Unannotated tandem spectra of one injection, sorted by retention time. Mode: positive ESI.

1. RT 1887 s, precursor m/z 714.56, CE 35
516.57/27, 534.36/159, 552.38/21, 573.51/52, 574.59/25, 696.42/999, 697.34/25

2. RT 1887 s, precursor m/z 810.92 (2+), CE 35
308.34/51, 439.21/39, 538.41/56, 666.14/334, 667.18/50, 671.67/43, 679.85/585, 680.64/656, 722.39/184, 723.16/132, 727.76/74, 728.70/42, 736.37/988, 737.11/999, 738.00/85, 780.52/49, 788.18/308, 789.16/64, 792.93/53, 793.60/109, 994.64/82, 1065.50/173, 1066.55/86, 1164.60/371, 1165.61/163, 1166.77/76, 1221.65/147, 1222.63/106

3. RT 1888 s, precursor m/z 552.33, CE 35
184.16/999, 324.29/123, 325.21/24, 412.18/31, 434.19/148, 495.38/21, 498.38/45, 500.49/21, 516.40/272, 518.27/399, 534.37/610

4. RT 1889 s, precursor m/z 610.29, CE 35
174.16/25, 195.07/153, 224.18/27, 236.29/88, 348.38/22, 365.39/156, 366.49/45, 368.14/131, 369.34/30, 395.29/32, 396.40/70, 397.35/975, 398.33/240, 399.43/52, 413.35/27, 434.27/27, 435.45/22, 436.24/129, 437.35/29, 448.31/999, 449.28/226, 450.28/59, 577.33/253, 578.38/113, 592.39/32, 593.40/21

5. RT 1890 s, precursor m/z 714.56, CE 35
516.51/26, 533.93/24, 534.54/136, 552.08/21, 573.46/55, 574.50/23, 696.38/999, 697.39/24

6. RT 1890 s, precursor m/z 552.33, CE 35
184.10/999, 324.26/97, 325.32/27, 434.26/122, 498.56/20, 516.41/171, 518.32/343, 534.29/581, 535.38/21

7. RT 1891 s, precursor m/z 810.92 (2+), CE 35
308.31/35, 421.32/43, 439.36/32, 456.46/40, 666.17/321, 680.13/999, 680.99/210, 722.64/273, 723.52/63, 727.45/73, 728.27/59, 736.36/927, 737.07/868, 738.08/89, 788.13/274, 789.17/67, 793.32/95, 794.21/78, 994.45/48, 995.53/36, 1065.55/146, 1066.54/71, 1164.59/332, 1165.59/222, 1166.64/65, 1221.65/177, 1222.64/90, 1223.64/46

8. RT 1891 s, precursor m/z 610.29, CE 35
174.20/35, 195.20/146, 224.33/36, 236.29/81, 336.25/28, 348.36/22, 365.23/135, 366.25/46, 368.21/102, 380.03/28, 396.64/77, 397.32/814, 398.34/241, 399.30/41, 413.39/23, 434.33/22, 435.57/21, 436.25/120, 437.14/27, 448.28/999, 449.34/217, 450.34/28, 560.23/21, 577.29/195, 578.31/82, 592.35/37

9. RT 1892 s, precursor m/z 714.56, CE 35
516.64/24, 534.43/179, 573.43/67, 696.37/999, 697.28/21

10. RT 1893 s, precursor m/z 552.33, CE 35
184.12/999, 324.35/105, 389.38/29, 426.14/32, 434.31/147, 451.65/21, 498.63/20, 516.33/223, 518.37/385, 534.33/689, 535.35/25

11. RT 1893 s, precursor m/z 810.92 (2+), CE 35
308.17/39, 456.40/20, 666.08/194, 666.97/41, 671.52/37, 680.10/618, 681.01/139, 722.59/145, 727.72/50, 728.72/30, 736.66/999, 737.58/181, 780.52/21, 781.35/21, 788.17/197, 789.21/39, 792.89/33, 793.69/92, 994.43/36, 1065.55/99, 1066.62/48, 1164.56/212, 1165.54/130, 1166.64/24, 1221.65/85, 1222.74/53

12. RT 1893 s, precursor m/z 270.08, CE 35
107.13/129, 118.02/47, 135.99/61, 137.05/39, 163.14/29, 213.12/339, 214.16/50, 237.10/394, 238.19/71, 239.25/27, 241.13/73, 253.36/126, 254.12/999, 255.18/127

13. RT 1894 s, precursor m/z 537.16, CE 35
184.15/57, 269.14/999, 517.47/45, 518.53/29

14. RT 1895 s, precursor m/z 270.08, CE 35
107.11/100, 118.04/49, 136.05/44, 137.13/41, 163.07/54, 213.20/377, 214.30/72, 237.05/353, 238.10/39, 239.10/21, 241.27/65, 253.20/87, 254.13/999, 255.10/152

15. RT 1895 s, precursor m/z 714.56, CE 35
516.62/25, 534.50/161, 551.99/24, 573.46/64, 696.36/999, 697.48/38

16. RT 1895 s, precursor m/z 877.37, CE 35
397.29/35, 609.38/999

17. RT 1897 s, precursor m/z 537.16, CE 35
269.12/999

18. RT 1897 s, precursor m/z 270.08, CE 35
107.07/130, 118.11/51, 136.00/40, 137.05/42, 163.07/35, 199.11/26, 213.17/420, 214.27/50, 237.12/395, 238.14/59, 239.22/31, 241.25/60, 253.27/153, 254.11/999, 255.18/187, 256.08/25

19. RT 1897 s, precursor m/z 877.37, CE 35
609.40/999

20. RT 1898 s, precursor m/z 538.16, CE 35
269.12/999, 270.10/26

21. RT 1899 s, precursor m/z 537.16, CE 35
269.15/999

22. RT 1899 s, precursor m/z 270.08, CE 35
107.02/120, 118.15/31, 136.02/56, 137.10/33, 163.13/33, 199.18/32, 213.13/387, 214.24/79, 237.13/449, 238.21/79, 239.17/21, 241.08/57, 253.08/110, 254.16/999, 255.08/155, 256.25/32

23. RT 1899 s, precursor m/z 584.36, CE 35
280.37/24, 298.38/32, 316.37/999

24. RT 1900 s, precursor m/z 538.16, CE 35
269.12/999, 270.20/33

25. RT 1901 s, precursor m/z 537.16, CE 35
269.08/999

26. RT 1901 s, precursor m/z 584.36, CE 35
280.35/32, 298.36/32, 316.31/999

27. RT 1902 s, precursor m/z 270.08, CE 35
107.08/101, 118.10/43, 136.05/36, 137.08/33, 163.06/29, 199.19/23, 213.16/334, 214.26/67, 237.10/407, 238.04/54, 241.28/58, 253.06/115, 254.09/999, 255.19/140

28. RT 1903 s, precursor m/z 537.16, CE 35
269.12/999

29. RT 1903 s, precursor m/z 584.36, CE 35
280.43/36, 298.32/27, 316.32/999

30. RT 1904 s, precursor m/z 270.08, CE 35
107.11/93, 118.06/50, 136.03/48, 137.15/38, 163.18/45, 213.14/330, 214.14/36, 237.14/434, 238.15/63, 239.28/20, 241.11/63, 253.12/96, 254.08/999, 255.08/189

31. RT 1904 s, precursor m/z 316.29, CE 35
95.05/25, 121.11/21, 123.15/20, 135.16/22, 237.17/24, 262.30/57, 263.32/55, 268.42/28, 280.31/743, 281.39/171, 298.29/999, 299.36/188

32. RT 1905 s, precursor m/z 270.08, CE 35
107.15/91, 118.08/39, 136.10/48, 137.00/47, 163.11/20, 199.20/21, 213.14/370, 214.24/43, 237.08/369, 238.19/60, 239.07/28, 241.25/72, 242.19/20, 253.09/107, 254.10/999, 255.18/185

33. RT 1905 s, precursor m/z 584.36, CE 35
280.41/32, 298.36/23, 316.34/999

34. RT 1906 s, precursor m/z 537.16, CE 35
269.23/999, 517.41/47

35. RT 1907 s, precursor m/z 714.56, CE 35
516.51/30, 534.40/147, 552.12/21, 573.45/58, 574.56/26, 696.38/999

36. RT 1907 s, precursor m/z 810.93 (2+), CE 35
308.24/29, 421.37/21, 439.38/21, 456.37/26, 666.13/181, 667.10/27, 680.12/586, 681.13/130, 722.58/195, 723.74/40, 727.41/28, 728.05/38, 736.61/999, 737.58/162, 788.16/171, 789.56/22, 793.26/56, 794.19/41, 994.60/51, 995.56/21, 1065.56/80, 1066.55/54, 1164.60/200, 1165.56/126, 1166.54/34, 1221.63/100, 1222.62/55, 1223.71/32

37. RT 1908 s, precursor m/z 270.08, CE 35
107.13/91, 118.03/43, 136.10/39, 137.11/43, 163.14/30, 199.06/42, 213.22/318, 214.25/65, 237.11/351, 238.08/51, 241.16/27, 253.16/103, 254.13/999, 255.19/172, 256.22/23

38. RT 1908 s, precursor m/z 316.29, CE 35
109.14/28, 121.13/21, 233.38/46, 245.34/31, 251.36/31, 262.42/55, 263.34/41, 268.23/29, 270.31/34, 280.28/747, 281.32/147, 298.35/999, 299.43/200

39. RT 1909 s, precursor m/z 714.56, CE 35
516.56/28, 534.44/149, 573.53/61, 574.49/27, 696.40/999

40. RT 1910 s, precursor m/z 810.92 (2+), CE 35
456.36/21, 538.40/24, 665.85/114, 666.62/143, 671.61/26, 679.83/374, 680.61/328, 681.58/21, 722.46/90, 723.09/105, 727.83/56, 728.52/27, 736.65/999, 737.70/206, 780.21/22, 788.15/177, 789.00/26, 793.27/73, 794.21/39, 994.54/50, 1065.53/75, 1066.50/51, 1164.61/168, 1165.59/135, 1166.59/38, 1221.59/96, 1222.62/51, 1223.60/27

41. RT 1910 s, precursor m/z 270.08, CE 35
107.14/108, 118.02/38, 136.07/39, 137.12/31, 213.16/322, 214.16/63, 237.20/360, 238.22/117, 239.17/23, 241.14/51, 253.02/86, 254.07/999, 255.10/154

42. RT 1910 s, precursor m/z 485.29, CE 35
313.30/999, 417.70/27, 449.27/256, 453.56/24, 467.13/583, 468.56/26, 475.78/22

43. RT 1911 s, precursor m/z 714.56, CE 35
534.39/159, 552.21/25, 573.44/60, 574.51/29, 696.40/999

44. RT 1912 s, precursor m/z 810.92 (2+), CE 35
666.10/194, 666.91/56, 671.63/34, 680.07/503, 681.08/143, 722.65/198, 723.72/33, 727.73/51, 736.63/999, 737.58/261, 779.67/25, 788.20/159, 789.27/44, 793.01/51, 793.71/99, 994.46/68, 995.43/24, 1065.61/116, 1066.57/30, 1164.59/166, 1165.52/108, 1166.58/33, 1221.66/106, 1222.71/49

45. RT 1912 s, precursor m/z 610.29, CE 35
174.18/22, 195.13/157, 224.20/23, 236.26/87, 348.31/21, 365.32/129, 366.43/51, 368.26/131, 369.29/26, 380.25/26, 395.32/29, 397.21/979, 398.32/252, 399.43/27, 434.27/32, 436.23/162, 437.29/28, 448.27/999, 449.32/274, 450.38/42, 577.28/247, 578.29/76, 579.15/21, 591.40/34, 592.44/29, 593.43/25

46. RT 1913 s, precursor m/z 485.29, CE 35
313.42/999, 449.34/366, 453.01/32, 461.42/27, 465.76/36, 467.10/568

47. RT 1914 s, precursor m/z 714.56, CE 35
516.57/25, 534.41/162, 552.13/33, 573.48/66, 574.57/25, 696.39/999

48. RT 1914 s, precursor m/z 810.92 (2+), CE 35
290.21/36, 308.22/39, 538.42/34, 666.20/161, 667.12/54, 679.27/34, 680.05/787, 680.94/123, 681.75/43, 722.41/80, 723.11/194, 727.58/57, 736.38/845, 737.14/999, 787.87/124, 788.54/134, 793.14/151, 794.13/78, 994.59/57, 995.68/35, 1065.49/95, 1066.60/59, 1164.61/251, 1165.59/188, 1166.52/59, 1221.58/106, 1222.58/97, 1223.65/62

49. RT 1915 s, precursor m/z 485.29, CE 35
216.26/22, 313.32/999, 449.29/350, 466.56/74, 467.18/612, 468.20/31

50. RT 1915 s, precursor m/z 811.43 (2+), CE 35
308.27/27, 456.33/30, 666.04/122, 666.76/66, 680.07/537, 681.12/124, 722.63/145, 723.63/37, 727.61/52, 728.50/45, 736.63/999, 737.45/167, 738.23/48, 788.16/191, 789.09/68, 793.23/108, 794.05/57, 994.57/40, 995.47/29, 1065.53/70, 1066.56/37, 1164.64/209, 1165.54/98, 1166.70/36, 1221.59/83, 1222.64/37, 1223.59/29, 1358.61/26

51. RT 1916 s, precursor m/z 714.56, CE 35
516.60/24, 534.39/181, 552.09/22, 573.47/62, 574.44/30, 696.38/999

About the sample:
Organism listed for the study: Solanum melongena
Instrument: LTQ-FT (Thermo Fisher Scientific)
Sample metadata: tissue: fruit; organism: Solanum melongena; cultivar: Senryounigou
Data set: Comparison of metabolites among eggplant fruit tissues
